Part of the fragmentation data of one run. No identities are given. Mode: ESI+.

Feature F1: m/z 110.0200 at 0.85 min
peak_mz = { 67.054, 69.934, 72.938, 77.999, 81.070, 87.004, 88.004, 90.948, 96.009 };
rel_int = { 36, 183, 41, 112, 46, 999, 49, 36, 40 };

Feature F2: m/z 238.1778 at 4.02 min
peak_mz = { 111.080, 174.900, 192.911, 210.922, 238.178 };
rel_int = { 56, 100, 117, 223, 999 };

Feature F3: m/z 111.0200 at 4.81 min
peak_mz = { 55.935, 69.934, 70.942, 70.958, 72.937, 77.999, 87.004, 88.004, 88.952, 88.968, 89.002, 96.009, 97.010, 98.007 };
rel_int = { 56, 120, 225, 383, 36, 130, 660, 999, 93, 145, 171, 33, 439, 76 };

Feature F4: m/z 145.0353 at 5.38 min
peak_mz = { 62.929, 78.997, 84.960, 97.008, 103.955, 104.009, 120.965, 121.966, 122.019, 122.964, 145.035 };
rel_int = { 115, 23, 44, 74, 71, 37, 76, 598, 999, 31, 23 };

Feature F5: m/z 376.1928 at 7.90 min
peak_mz = { 55.935, 72.937, 237.058, 331.135, 333.151, 334.163, 335.166, 336.170 };
rel_int = { 49, 21, 22, 52, 187, 122, 999, 133 };

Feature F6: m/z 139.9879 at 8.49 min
peak_mz = { 57.935, 74.097, 98.961, 116.972, 139.988 };
rel_int = { 173, 38, 84, 999, 44 };

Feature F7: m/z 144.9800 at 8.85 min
peak_mz = { 62.929, 103.955, 121.966, 144.982 };
rel_int = { 197, 129, 999, 42 };

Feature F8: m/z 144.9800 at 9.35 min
peak_mz = { 62.929, 103.955, 121.966, 144.982 };
rel_int = { 195, 120, 999, 47 };

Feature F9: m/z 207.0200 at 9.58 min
peak_mz = { 115.964, 116.972, 133.975, 156.991, 165.992, 184.001 };
rel_int = { 999, 42, 260, 31, 68, 102 };

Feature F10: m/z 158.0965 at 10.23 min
peak_mz = { 54.055, 76.933, 90.977, 117.960, 158.097 };
rel_int = { 34, 53, 368, 212, 999 };

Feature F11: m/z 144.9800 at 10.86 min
peak_mz = { 62.929, 103.955, 121.966, 144.982 };
rel_int = { 198, 117, 999, 44 };

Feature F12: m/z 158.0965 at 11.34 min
peak_mz = { 65.018, 85.076, 88.079, 90.977, 132.951, 158.097 };
rel_int = { 38, 38, 41, 573, 45, 999 };

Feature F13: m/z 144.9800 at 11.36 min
peak_mz = { 62.929, 103.955, 121.966, 144.982 };
rel_int = { 206, 107, 999, 42 };

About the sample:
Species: Mus musculus
Instrument: Q Exactive
Sex: female
Extract: methanol-water (1:1)
Material: uterine cervix
Method: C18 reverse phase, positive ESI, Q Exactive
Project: ABX 3D Mouse Plates 17-21
Keywords: Antibiotics, mouse models
